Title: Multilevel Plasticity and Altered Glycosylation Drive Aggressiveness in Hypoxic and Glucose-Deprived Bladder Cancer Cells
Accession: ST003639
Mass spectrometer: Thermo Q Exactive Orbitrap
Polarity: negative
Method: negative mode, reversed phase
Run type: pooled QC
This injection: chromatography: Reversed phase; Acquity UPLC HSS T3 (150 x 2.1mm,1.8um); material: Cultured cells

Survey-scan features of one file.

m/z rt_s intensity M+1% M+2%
268.0060 753 4.6e4 - -
522.3240 754 7.8e4 - -
200.0326 754 5.3e4 - -
521.2156 754 5.1e4 - -
131.0705 754 4.6e4 - -
572.4841 755 2.2e5 - -
700.5043 755 4.8e4 - -
493.6908 757 6.9e4 - -
161.0450 757 4.7e4 - -
145.0508 757 4.1e4 - -
219.9842 758 4.5e4 - -
215.0095 758 4.4e4 - -
145.9947 759 2.0e5 - -
491.2138 759 6.5e4 - -
750.5370 759 5.7e4 - -
382.2366 759 4.8e4 - -
113.0235 761 6.3e4 - -
187.0974 761 4.3e4 - -
154.9420 762 4.0e4 - -
162.8657 763 5.0e4 - -
229.9697 763 4.9e4 - -
116.9332 765 8.9e4 - -
738.5109 766 7.5e4 - -
321.2115 767 2.9e5 21 -
486.2877 767 2.9e5 - -
507.7059 767 2.7e5 44 -
381.2330 767 2.5e5 - -
520.7139 767 1.9e5 53 -
836.5837 767 7.0e4 - -
188.9353 767 4.3e4 - -
172.0024 769 8.2e4 - -
828.5817 769 4.2e4 - -
249.8218 770 4.5e4 - -
207.0511 771 5.5e4 - -
262.8228 771 4.3e4 - -
901.5353 772 1.7e5 61 52
127.9264 772 9.3e4 - -
723.5217 772 6.6e4 - -
487.2910 772 5.9e4 - -
479.1999 772 5.3e4 - -
280.8169 772 4.8e4 - -
459.3286 774 6.5e4 - -
229.9978 774 6.3e4 - -
179.8834 774 4.9e4 - -
135.0444 775 6.4e4 - -
117.0548 775 5.3e4 - -
145.0502 775 5.2e4 - -
142.0145 775 5.1e4 - -
460.7654 776 8.1e4 - -
216.8539 776 5.6e4 - -
326.7672 776 5.3e4 - -
127.9147 778 2.7e5 - -
176.8727 778 2.4e5 - -
97.9115 778 2.4e5 - -
133.9440 778 2.2e5 - -
109.9411 778 1.7e5 - -
207.8457 778 1.5e5 - -
147.8924 778 1.3e5 - -
425.2594 778 1.3e5 - -
352.7556 778 1.3e5 - -
280.5975 778 1.1e5 - -
143.9470 778 1.1e5 - -
179.8649 778 1.0e5 - -
114.9253 778 9.7e4 - -
257.8384 778 9.2e4 - -
222.0060 778 8.2e4 - -
881.5224 778 7.9e4 - -
138.9432 778 7.4e4 - -
128.9126 778 6.2e4 - -
89.9467 778 5.5e4 - -
161.0576 778 5.2e4 - -
200.9547 778 5.0e4 - -
128.0346 778 4.6e4 - -
278.8210 779 2.0e5 - -
143.9213 779 1.5e5 - -
224.8876 779 1.3e5 - -
134.9037 779 1.2e5 - -
116.9352 779 1.2e5 - -
112.9922 779 1.2e5 - -
137.9318 779 1.1e5 - -
183.0041 779 1.0e5 - -
508.7057 779 7.2e4 - -
312.7891 779 7.1e4 - -
156.9912 779 6.8e4 - -
136.9415 779 6.7e4 - -
322.7792 779 6.6e4 - -
146.9756 779 6.5e4 - -
215.9102 779 6.4e4 - -
247.8827 779 5.2e4 - -
154.9420 779 5.1e4 - -
143.9117 780 2.7e5 - -
143.8924 780 2.5e5 - -
151.9475 780 1.7e5 - -
240.8259 780 1.6e5 - -
224.0217 780 1.6e5 - -
290.8071 780 1.5e5 - -
143.9069 780 1.2e5 - -
171.9000 780 1.2e5 - -
203.8725 780 8.7e4 - -
194.9057 780 6.2e4 - -
320.7833 782 2.0e5 - -
79.9522 782 1.7e5 - -
224.8568 782 1.7e5 - -
224.8476 782 1.5e5 - -
95.9512 782 1.4e5 - -
116.9333 782 1.4e5 - -
144.9813 782 1.3e5 - -
112.9779 782 1.3e5 - -
134.8851 782 1.2e5 - -
175.8601 782 1.1e5 - -
135.9354 782 1.1e5 - -
182.9746 782 1.0e5 - -
141.9137 782 1.0e5 - -
118.0079 782 9.7e4 - -
146.9555 782 7.8e4 - -
248.9522 782 7.0e4 - -
79.9586 782 6.3e4 - -
125.9202 782 6.2e4 - -
144.9972 782 6.2e4 - -
79.9753 782 6.0e4 - -
115.9130 782 5.3e4 - -
168.9809 782 4.8e4 - -
134.8993 782 4.4e4 - -
145.9999 783 2.2e5 - -
239.0602 783 1.8e5 - -
156.0184 783 7.5e4 - -
390.7118 783 6.9e4 - -
111.9365 783 6.2e4 - -
139.9374 784 3.3e5 - -
505.2298 784 2.5e5 - -
146.9046 784 2.4e5 - -
208.8536 784 2.3e5 - -
310.7933 784 2.3e5 - -
136.9477 784 2.1e5 - -
80.9640 784 1.8e5 - -
374.7376 784 1.7e5 - -
477.7042 784 1.6e5 - -
135.9528 784 1.4e5 - -
344.7611 784 1.2e5 - -
155.0013 784 1.2e5 - -
230.8746 784 1.1e5 - -
134.9021 784 1.1e5 - -
112.9907 784 1.1e5 - -
133.0151 784 1.0e5 - -
358.7395 784 9.6e4 - -
80.9556 784 9.0e4 - -
146.0051 784 8.6e4 - -
141.9370 784 8.5e4 - -
470.7144 784 8.3e4 - -
491.3429 784 7.5e4 - -
865.5060 784 7.0e4 - -
81.9605 784 7.0e4 - -
210.8493 784 6.9e4 - -
469.2857 784 6.3e4 - -
384.7278 784 6.1e4 - -
376.7334 784 5.6e4 - -
217.8494 784 5.6e4 - -
167.9426 786 1.6e5 - -
138.9402 786 9.8e4 - -
145.9050 787 1.3e5 - -
113.9249 787 9.6e4 - -
406.7097 787 8.8e4 - -
248.8444 787 7.8e4 - -
133.0514 787 6.8e4 - -
145.0863 787 4.8e4 - -
478.7126 788 1.2e5 - -
463.2149 788 1.1e5 54 -
503.7204 788 8.0e4 - -
248.0158 788 7.3e4 - -
478.2061 788 7.1e4 - -
262.8229 788 6.4e4 - -
700.5036 788 5.2e4 - -
490.7123 789 1.6e5 53 -
228.8580 789 1.4e5 - -
570.4676 789 8.9e4 - -
580.4967 789 7.5e4 - -
473.2839 789 5.2e4 - -
225.8658 791 3.3e5 - -
493.2200 791 6.7e4 - -
238.8345 791 5.2e4 - -
227.8616 791 5.1e4 - -
224.8571 792 1.8e5 - -
226.8704 792 1.1e5 - -
291.9280 792 5.6e4 - -
136.8979 792 4.9e4 - -
131.0705 792 4.3e4 - -
366.9857 793 5.6e4 - -
294.9829 793 5.0e4 - -
101.0010 795 9.0e4 - -
116.0246 795 5.1e4 - -
173.0816 795 4.1e4 - -
313.0795 796 6.0e4 - -
766.5427 796 5.4e4 - -
152.9857 796 5.1e4 - -
833.5225 796 4.1e4 - -
297.2807 797 6.0e4 - -
111.0021 797 5.7e4 - -
151.0143 797 4.6e4 - -
269.2131 797 4.3e4 - -
172.1420 797 4.3e4 - -
